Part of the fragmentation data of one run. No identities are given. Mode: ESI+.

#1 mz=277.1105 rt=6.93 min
149.0219   11 | 181.0865   21 | 195.0171   9 | 201.1309   15 | 203.0693   24 | 223.0968   29 | 231.0648   76 | 232.0659   19 | 257.9729   9 | 258.1338   12 |
259.0588   100 | 260.0579   12 | 275.1380   9 | 275.1660   20

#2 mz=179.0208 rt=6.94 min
84.9619   3 | 101.0031   100 | 102.0043   3 | 103.0019   4 | 116.0055   2 | 119.0480   11 | 162.9753   4 | 163.0381   9 | 163.0747   2 | 177.0516   3

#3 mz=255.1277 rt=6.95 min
181.0863   100 | 182.0899   12 | 195.1036   3 | 223.0959   33 | 224.1029   5

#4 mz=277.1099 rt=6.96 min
91.9439   33 | 146.0077   51 | 149.0275   64 | 162.9779   38 | 163.0155   36 | 163.0399   34 | 190.9491   32 | 229.1255   100 | 233.0762   40 | 247.1302   33 |
259.0600   65 | 260.0735   41 | 275.0677   42 | 275.1629   51

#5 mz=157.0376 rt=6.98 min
79.0218   100 | 80.0225   4 | 81.0184   5 | 106.9947   5 | 113.9653   4 | 116.0052   16 | 125.0100   9 | 146.0068   11 | 155.1109   2

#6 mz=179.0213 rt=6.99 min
101.0034   100 | 102.0040   2 | 102.9992   5 | 119.0487   7 | 162.9729   5 | 163.0396   8 | 177.0574   3

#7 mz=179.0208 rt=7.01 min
91.0562   2 | 101.0031   100 | 102.0073   4 | 102.9988   5 | 119.0509   10 | 135.1191   7 | 145.1032   3 | 147.0049   3 | 162.9747   5 | 163.0405   7 |
163.1125   6 | 177.0558   2

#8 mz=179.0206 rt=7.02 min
101.0028   100 | 102.0054   3 | 102.9994   8 | 107.0856   4 | 116.0077   2 | 117.0006   3 | 119.0494   9 | 135.1178   6 | 147.0049   4 | 159.0358   2 |
162.9728   3 | 163.0382   9 | 163.1116   7 | 177.0524   4

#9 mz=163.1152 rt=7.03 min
84.9597   11 | 91.0529   2 | 107.0493   62 | 108.0546   5 | 133.0277   4 | 135.0803   70 | 136.0838   7 | 137.0561   3 | 137.9921   2 | 139.9831   5 |
147.0803   3 | 151.0631   3 | 161.0871   3 | 163.1129   100

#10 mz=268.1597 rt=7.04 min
101.0597   26 | 148.0769   3 | 176.1073   36 | 177.1121   7 | 204.1025   11 | 208.1337   100 | 209.1379   23 | 210.1398   2 | 211.1519   3 | 236.1288   82 |
237.1325   21 | 238.1363   2

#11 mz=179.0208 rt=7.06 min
91.0538   3 | 101.0029   100 | 102.0051   4 | 102.9993   4 | 116.0031   2 | 117.0021   2 | 119.0483   5 | 134.9556   2 | 135.1192   3 | 140.9555   2 |
162.9719   3 | 163.0410   5 | 163.1131   3 | 177.0542   5

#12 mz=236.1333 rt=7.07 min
101.0595   61 | 119.0830   4 | 135.1211   5 | 148.0798   9 | 158.1507   7 | 176.1075   86 | 177.1117   17 | 178.0926   4 | 188.0922   3 | 202.0642   5 |
204.1029   8 | 208.1319   100 | 209.1425   18 | 219.1785   4

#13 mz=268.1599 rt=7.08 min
101.0598   18 | 148.0784   2 | 176.1072   31 | 177.1127   4 | 204.1029   9 | 208.1337   100 | 209.1376   18 | 210.1399   2 | 236.1279   88 | 237.1326   16 |
238.1342   2

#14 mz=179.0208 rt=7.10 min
84.9592   3 | 101.0030   100 | 102.0070   3 | 103.0010   5 | 119.0506   7 | 147.0053   2 | 162.9756   5 | 163.0382   6 | 177.0549   3

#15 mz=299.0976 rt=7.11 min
238.0643   4 | 239.0667   1 | 266.0583   10 | 267.0621   2 | 284.0687   15 | 285.0717   3 | 299.0931   100

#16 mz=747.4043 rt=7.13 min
113.0972   16 | 299.0933   5 | 449.2997   4 | 468.3178   5 | 485.3241   13 | 486.3292   8 | 503.3362   13 | 504.3507   5 | 667.3745   5 | 671.0958   5 |
684.8740   7 | 685.3685   5 | 687.3688   100 | 688.3785   43

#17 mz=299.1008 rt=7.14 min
238.0643   23 | 239.0663   4 | 266.0589   59 | 267.0619   11 | 284.0695   100 | 285.0721   16 | 286.0732   2

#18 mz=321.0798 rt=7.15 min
162.9729   24 | 180.9854   17 | 181.9901   3 | 182.9862   3 | 198.9906   3 | 240.9891   8 | 288.0414   3 | 306.0493   100 | 307.0540   20 | 308.0516   3

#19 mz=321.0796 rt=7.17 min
84.9597   6 | 162.9751   52 | 163.9754   9 | 166.9627   4 | 180.9845   42 | 182.9885   5 | 198.9985   9 | 234.0159   6 | 240.9903   28 | 245.0822   11 |
288.0413   5 | 306.0491   100 | 307.0541   15 | 308.0607   4

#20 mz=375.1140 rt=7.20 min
136.9855   4 | 154.9972   5 | 179.0311   5 | 197.0442   9 | 217.0493   3 | 223.0572   6 | 223.0970   3 | 301.0351   20 | 302.0423   3 | 319.0446   29 |
320.0456   6 | 343.0803   100 | 344.0829   23 | 345.0878   4

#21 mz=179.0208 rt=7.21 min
91.0548   3 | 101.0030   100 | 102.0059   3 | 102.9983   5 | 116.0032   2 | 119.0490   10 | 134.9568   2 | 147.0009   3 | 158.9698   2 | 162.9748   3 |
163.0392   5

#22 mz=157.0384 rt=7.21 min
79.0213   100 | 81.0222   5 | 106.9985   5 | 113.9622   4 | 116.0035   10 | 116.9726   2 | 117.9359   2 | 125.0115   5 | 131.9724   3 | 137.0011   5 |
146.0054   11

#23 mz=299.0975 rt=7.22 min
162.9718   4 | 180.9868   4 | 210.0715   4 | 238.0636   17 | 257.2490   4 | 266.0572   60 | 267.0598   9 | 284.0677   100 | 285.0700   14

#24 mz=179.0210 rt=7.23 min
91.0534   3 | 101.0034   100 | 102.0034   3 | 102.9987   5 | 117.0032   2 | 119.0491   5 | 146.0052   2 | 147.0024   3 | 151.0753   6 | 162.9736   4 |
163.0406   13 | 177.0587   2 | 177.0919   3

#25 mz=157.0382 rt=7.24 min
79.0221   100 | 80.0268   5 | 81.0166   6 | 97.0680   3 | 106.9940   9 | 109.1009   2 | 113.9642   3 | 116.0061   12 | 125.0071   5 | 137.0021   2 |
137.0185   3 | 139.0002   2 | 146.0070   18 | 147.0027   2

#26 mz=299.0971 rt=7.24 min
101.0021   4 | 123.0421   7 | 162.9775   6 | 236.9767   5 | 238.0634   14 | 241.0863   5 | 266.0566   45 | 267.0560   8 | 284.0675   100 | 285.0728   17 |
297.1430   6

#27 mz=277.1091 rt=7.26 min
72.0924   79 | 75.0454   80 | 79.0218   77 | 79.0585   73 | 149.0225   100 | 173.9554   89 | 182.1005   76 | 192.1034   90 | 207.0585   75 | 219.0178   71 |
219.1357   72 | 221.0466   93 | 253.0215   89 | 275.1248   68

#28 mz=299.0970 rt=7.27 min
105.0383   6 | 123.0440   24 | 162.9738   7 | 163.0362   6 | 180.9871   7 | 191.1100   18 | 218.9792   5 | 238.0614   9 | 257.2473   7 | 266.0581   51 |
267.0627   13 | 284.0682   100 | 285.0735   14 | 297.1471   6

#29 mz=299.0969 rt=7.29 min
95.0907   10 | 123.0469   12 | 162.9734   12 | 180.9845   15 | 223.1335   9 | 238.0678   22 | 249.0368   11 | 256.0508   10 | 257.2431   12 | 266.0561   46 |
267.0594   12 | 284.0686   100 | 285.0724   35 | 297.1466   21

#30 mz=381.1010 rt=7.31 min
101.0030   58 | 107.0482   27 | 147.1258   32 | 168.1027   26 | 177.0521   32 | 199.0260   39 | 225.0397   29 | 239.0313   39 | 245.0686   41 | 302.1392   34 |
305.1517   57 | 321.0734   92 | 366.0758   56 | 379.1680   100

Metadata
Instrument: Maxis II HD Bruker q-TOF
Preparation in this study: Natural product library plate 15 injected at 5 or 10 uL; Bruker Maxis II HD q-TOF, data-dependent MS/MS with varied filtering windows.
Method: filtering window 5 Da
Material: NIH natural products library plate 15
Study: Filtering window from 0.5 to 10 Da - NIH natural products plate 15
